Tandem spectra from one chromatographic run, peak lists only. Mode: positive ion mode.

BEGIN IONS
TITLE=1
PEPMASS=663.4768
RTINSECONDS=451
663.465 100
663.376 4
END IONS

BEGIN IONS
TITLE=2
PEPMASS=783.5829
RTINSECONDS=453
357.279 100
355.264 62
373.274 25
358.289 19
729.547 19
356.266 11
730.540 9
339.268 8
359.286 8
193.128 7
315.222 6
747.568 6
237.120 5
391.286 5
END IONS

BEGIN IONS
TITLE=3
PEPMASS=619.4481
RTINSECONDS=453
540.005 100
477.988 38
558.019 36
475.995 14
393.966 14
541.011 13
413.977 13
455.983 12
415.969 9
331.951 7
457.983 7
289.942 6
351.963 6
478.989 5
END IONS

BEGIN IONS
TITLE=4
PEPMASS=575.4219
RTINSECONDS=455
575.414 100
348.166 3
347.133 3
END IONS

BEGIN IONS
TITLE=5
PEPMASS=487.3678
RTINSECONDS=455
337.207 100
158.964 47
319.198 33
305.160 30
END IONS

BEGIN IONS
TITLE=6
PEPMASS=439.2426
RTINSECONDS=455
337.204 100
319.194 31
320.200 18
355.216 12
338.209 10
339.213 7
81.074 5
169.926 5
END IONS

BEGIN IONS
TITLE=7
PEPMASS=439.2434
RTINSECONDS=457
337.206 100
319.195 28
355.211 19
338.208 11
320.193 8
121.101 7
341.197 6
437.190 6
339.215 6
397.038 6
END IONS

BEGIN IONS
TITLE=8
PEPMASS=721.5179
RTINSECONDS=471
721.509 100
281.922 4
END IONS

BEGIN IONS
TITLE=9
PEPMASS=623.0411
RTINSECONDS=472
540.006 100
477.990 33
558.014 27
393.969 22
415.971 15
475.993 14
455.986 13
541.007 10
351.959 9
331.956 8
289.943 8
457.980 7
413.978 6
478.991 6
END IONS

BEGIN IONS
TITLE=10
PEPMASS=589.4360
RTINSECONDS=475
589.429 100
209.079 5
239.032 4
325.214 3
END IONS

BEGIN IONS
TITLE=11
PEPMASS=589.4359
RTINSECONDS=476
589.428 100
411.361 5
558.017 4
355.149 3
82.945 3
123.078 3
END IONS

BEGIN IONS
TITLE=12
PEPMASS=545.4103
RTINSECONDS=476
545.404 100
82.944 3
END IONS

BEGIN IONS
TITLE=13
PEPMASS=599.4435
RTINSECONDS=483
337.206 100
319.195 30
355.216 24
437.363 6
320.192 5
338.211 4
END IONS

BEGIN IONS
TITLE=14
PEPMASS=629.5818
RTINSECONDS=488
297.279 100
265.253 62
247.242 50
298.282 30
248.245 14
135.116 13
337.204 12
266.255 8
149.132 7
163.149 6
121.101 6
111.116 6
191.179 5
97.102 5
END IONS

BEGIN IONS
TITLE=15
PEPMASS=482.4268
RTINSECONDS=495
85.028 100
END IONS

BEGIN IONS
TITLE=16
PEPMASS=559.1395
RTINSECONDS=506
357.068 100
301.209 70
355.067 60
358.066 58
301.061 54
80.947 50
73.048 49
268.994 48
224.066 47
225.059 44
300.057 38
299.060 37
223.067 31
287.001 30
END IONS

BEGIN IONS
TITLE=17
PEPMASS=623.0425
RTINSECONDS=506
540.005 100
477.990 32
558.016 30
455.987 21
393.971 19
475.993 17
413.977 12
541.008 11
415.976 9
559.026 7
353.955 6
331.960 6
351.965 6
291.935 5
END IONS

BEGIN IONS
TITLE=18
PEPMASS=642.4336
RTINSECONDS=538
639.326 100
639.427 96
205.054 94
102.069 87
END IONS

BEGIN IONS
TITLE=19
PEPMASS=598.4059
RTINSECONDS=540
598.398 100
358.065 7
209.083 7
569.479 5
END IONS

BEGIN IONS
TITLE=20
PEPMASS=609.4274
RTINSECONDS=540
355.071 100
371.100 38
223.060 27
285.011 21
429.098 17
299.062 16
356.068 15
359.031 12
372.101 10
149.045 10
445.123 8
607.387 7
448.134 7
89.059 6
END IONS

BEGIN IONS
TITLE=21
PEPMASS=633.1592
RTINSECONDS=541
633.151 100
357.069 5
285.012 3
223.062 2
355.073 2
361.033 2
299.058 2
300.065 2
281.054 2
356.071 1
359.028 1
283.041 1
268.998 1
373.101 1
END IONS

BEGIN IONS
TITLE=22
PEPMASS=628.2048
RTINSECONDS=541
355.069 100
223.062 65
299.062 62
357.067 43
356.070 42
225.042 37
285.007 37
73.047 24
358.067 22
297.081 22
372.103 22
371.099 20
359.030 20
300.061 18
END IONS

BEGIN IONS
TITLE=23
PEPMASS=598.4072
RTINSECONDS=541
596.439 100
439.200 79
429.032 74
595.297 68
END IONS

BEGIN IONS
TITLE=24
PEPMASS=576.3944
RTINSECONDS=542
284.813 100
573.402 90
574.487 72
END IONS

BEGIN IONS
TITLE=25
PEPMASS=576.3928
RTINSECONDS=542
419.251 100
END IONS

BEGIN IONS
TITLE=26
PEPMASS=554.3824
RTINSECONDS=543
551.635 100
550.645 30
166.088 25
224.061 24
197.079 22
184.888 20
280.899 20
185.887 17
535.433 16
END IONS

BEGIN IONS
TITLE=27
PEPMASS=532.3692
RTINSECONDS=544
529.389 100
333.196 96
252.891 88
85.104 79
END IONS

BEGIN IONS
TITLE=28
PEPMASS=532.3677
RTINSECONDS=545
226.952 100
270.866 47
80.946 41
END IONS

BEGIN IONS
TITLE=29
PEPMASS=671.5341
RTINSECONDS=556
338.342 100
321.316 23
355.261 22
303.306 10
339.347 9
309.255 8
109.100 7
322.318 6
149.133 6
245.154 6
83.084 5
195.172 5
240.231 5
135.116 5
END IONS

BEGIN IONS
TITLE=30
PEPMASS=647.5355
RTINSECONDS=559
357.279 100
358.285 33
255.230 14
237.220 11
275.202 10
339.266 10
645.483 9
261.188 8
263.198 7
111.081 6
135.116 6
161.132 6
195.141 6
321.260 6
END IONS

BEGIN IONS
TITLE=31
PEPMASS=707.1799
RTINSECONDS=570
355.071 100
356.069 100
223.063 66
343.016 57
431.085 45
225.058 41
360.035 37
361.031 37
302.066 35
371.108 35
373.095 32
429.091 32
358.065 31
359.028 28
END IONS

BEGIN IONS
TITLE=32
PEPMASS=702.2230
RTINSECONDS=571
355.069 100
356.071 58
371.099 57
223.062 48
429.091 45
359.026 42
430.094 35
299.059 34
373.094 34
285.008 26
341.017 26
372.099 23
73.047 21
357.067 19
END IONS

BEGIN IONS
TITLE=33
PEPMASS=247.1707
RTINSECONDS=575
124.086 100
83.059 16
148.087 14
107.060 12
165.115 8
125.088 5
100.964 4
END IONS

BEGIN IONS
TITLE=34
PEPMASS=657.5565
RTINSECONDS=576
357.279 100
358.282 24
283.263 15
265.251 13
261.185 10
147.117 7
201.164 7
339.268 7
135.116 6
181.122 6
109.101 6
359.280 6
149.131 6
189.164 5
END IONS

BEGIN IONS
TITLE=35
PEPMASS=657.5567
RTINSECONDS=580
357.279 100
358.284 30
299.255 18
253.251 11
189.162 11
281.246 10
161.136 10
283.260 9
148.982 8
282.253 8
243.210 7
125.095 7
275.197 7
206.896 7
END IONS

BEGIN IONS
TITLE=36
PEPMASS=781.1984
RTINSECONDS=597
781.189 100
355.067 16
357.065 7
372.104 7
431.081 7
373.102 6
223.061 5
371.103 5
360.024 5
281.049 4
299.080 3
356.065 3
286.008 3
190.901 3
END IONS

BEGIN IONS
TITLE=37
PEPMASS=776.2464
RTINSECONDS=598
355.069 100
371.099 80
372.098 31
356.069 31
429.092 31
299.058 30
357.068 26
223.065 25
285.011 24
445.119 21
359.031 18
341.021 18
297.080 14
281.048 13
END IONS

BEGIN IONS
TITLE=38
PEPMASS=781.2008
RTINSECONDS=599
355.070 100
299.061 57
356.071 48
357.066 45
223.064 31
372.103 29
224.062 26
430.097 23
359.028 22
373.098 22
371.099 22
281.051 20
361.025 17
429.096 16
END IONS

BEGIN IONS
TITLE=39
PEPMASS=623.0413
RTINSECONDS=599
540.005 100
477.987 33
558.016 27
455.987 15
475.994 15
393.971 14
413.976 12
541.008 12
415.971 10
331.949 9
457.984 6
351.962 5
END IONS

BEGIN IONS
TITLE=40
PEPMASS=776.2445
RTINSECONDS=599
355.069 100
371.101 45
356.071 43
299.059 36
223.064 35
429.085 33
359.028 27
285.010 22
445.119 21
357.067 18
431.091 18
300.065 16
281.050 16
358.069 14
END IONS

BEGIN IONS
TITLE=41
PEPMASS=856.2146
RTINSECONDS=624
856.208 100
373.098 40
357.067 39
355.069 39
371.101 28
358.068 25
431.083 22
356.073 22
359.026 18
432.088 18
361.034 16
372.096 15
223.065 15
297.085 14
END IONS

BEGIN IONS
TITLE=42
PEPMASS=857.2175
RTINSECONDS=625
855.207 100
857.208 73
357.070 12
355.070 12
356.071 12
299.059 9
281.058 8
374.101 8
371.105 8
300.075 7
223.066 7
361.026 6
358.077 6
446.118 5
END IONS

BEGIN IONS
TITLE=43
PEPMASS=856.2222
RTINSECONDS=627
356.071 100
357.064 85
355.072 70
373.100 58
431.090 53
299.073 48
447.114 41
223.066 40
371.102 36
361.024 34
359.025 32
372.101 27
445.117 26
506.106 23
END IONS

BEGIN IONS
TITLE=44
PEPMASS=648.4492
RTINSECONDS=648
193.086 100
646.547 88
181.087 58
216.921 55
520.982 53
645.340 52
80.948 50
355.008 48
646.365 47
293.169 46
343.168 46
646.503 46
398.985 45
327.177 43
END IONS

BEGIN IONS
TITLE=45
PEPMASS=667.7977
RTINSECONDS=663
667.790 100
226.952 14
186.125 7
408.942 7
243.942 7
309.179 6
193.084 6
297.128 6
666.130 6
287.160 6
158.966 5
363.928 5
481.243 5
END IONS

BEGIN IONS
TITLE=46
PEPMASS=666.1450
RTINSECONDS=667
226.955 100
664.457 69
158.961 60
663.447 50
END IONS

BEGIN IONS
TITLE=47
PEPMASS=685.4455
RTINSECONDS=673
685.435 100
END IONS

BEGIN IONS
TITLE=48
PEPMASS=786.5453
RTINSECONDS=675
124.086 100
122.096 60
607.394 34
663.456 33
608.403 25
551.325 24
664.459 16
552.327 12
495.268 10
665.462 8
226.951 7
125.090 7
216.928 5
193.084 5
END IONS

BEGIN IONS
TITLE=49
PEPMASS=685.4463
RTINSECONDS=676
685.436 100
END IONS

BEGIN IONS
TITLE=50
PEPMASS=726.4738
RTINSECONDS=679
685.435 100
686.440 41
687.446 13
226.955 3
688.444 2
664.464 1
216.923 1
703.464 1
END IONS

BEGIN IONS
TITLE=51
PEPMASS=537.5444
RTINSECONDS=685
282.279 100
299.308 28
283.280 23
281.295 12
158.963 7
90.973 5
226.954 4
535.314 4
367.186 4
300.303 4
421.219 3
123.039 3
200.952 3
284.283 3
END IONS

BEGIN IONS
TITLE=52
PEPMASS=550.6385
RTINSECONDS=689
550.631 100
279.119 8
251.119 8
90.976 8
226.954 8
203.025 7
80.951 7
132.986 6
221.075 5
END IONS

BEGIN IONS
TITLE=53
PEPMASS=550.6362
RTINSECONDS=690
550.629 100
193.087 11
90.977 7
223.062 7
226.950 6
218.925 6
237.107 6
251.114 5
123.041 5
319.167 5
383.100 4
END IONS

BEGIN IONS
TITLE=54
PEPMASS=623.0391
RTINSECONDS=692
623.032 100
226.948 92
540.011 91
216.924 55
477.985 34
290.941 21
197.077 19
209.072 19
355.158 19
205.047 17
415.979 17
558.029 16
END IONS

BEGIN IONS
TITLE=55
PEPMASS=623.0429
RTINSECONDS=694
623.035 100
226.951 62
216.921 31
158.965 16
323.141 15
555.292 11
383.031 10
620.491 10
295.144 10
END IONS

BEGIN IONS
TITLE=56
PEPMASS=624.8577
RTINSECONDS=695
622.030 100
623.028 19
226.951 10
352.902 4
216.921 3
218.919 3
430.914 2
315.186 2
420.883 2
355.063 2
559.119 2
158.963 2
623.320 2
540.000 2
END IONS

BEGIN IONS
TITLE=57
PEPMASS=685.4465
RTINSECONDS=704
158.964 100
226.949 83
315.189 48
159.041 46
197.083 46
177.094 46
64.977 40
389.335 34
333.165 33
399.208 32
295.051 30
END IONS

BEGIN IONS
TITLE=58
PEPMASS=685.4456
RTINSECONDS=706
685.437 100
226.951 7
243.945 5
158.959 4
123.040 4
615.305 4
320.125 3
683.642 3
216.920 3
231.055 3
64.980 3
683.444 3
END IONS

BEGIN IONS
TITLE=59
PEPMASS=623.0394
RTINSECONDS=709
623.031 100
540.006 95
226.951 51
158.963 47
216.922 20
291.152 18
349.114 17
558.024 16
392.321 15
90.975 15
123.040 14
132.986 14
197.076 14
267.122 14
END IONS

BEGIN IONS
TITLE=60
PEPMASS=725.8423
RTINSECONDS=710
685.433 100
686.444 49
687.443 18
725.835 14
352.893 10
158.964 10
449.241 9
216.927 8
655.022 8
420.883 7
286.967 6
456.941 6
385.911 6
520.988 5
END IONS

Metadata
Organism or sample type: Homo sapiens
Instrument: maXis
Preparation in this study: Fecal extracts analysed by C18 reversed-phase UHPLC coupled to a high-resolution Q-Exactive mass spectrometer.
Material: feces
Clinical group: healthy
Title: IBD Severity Part 2 Human Samples
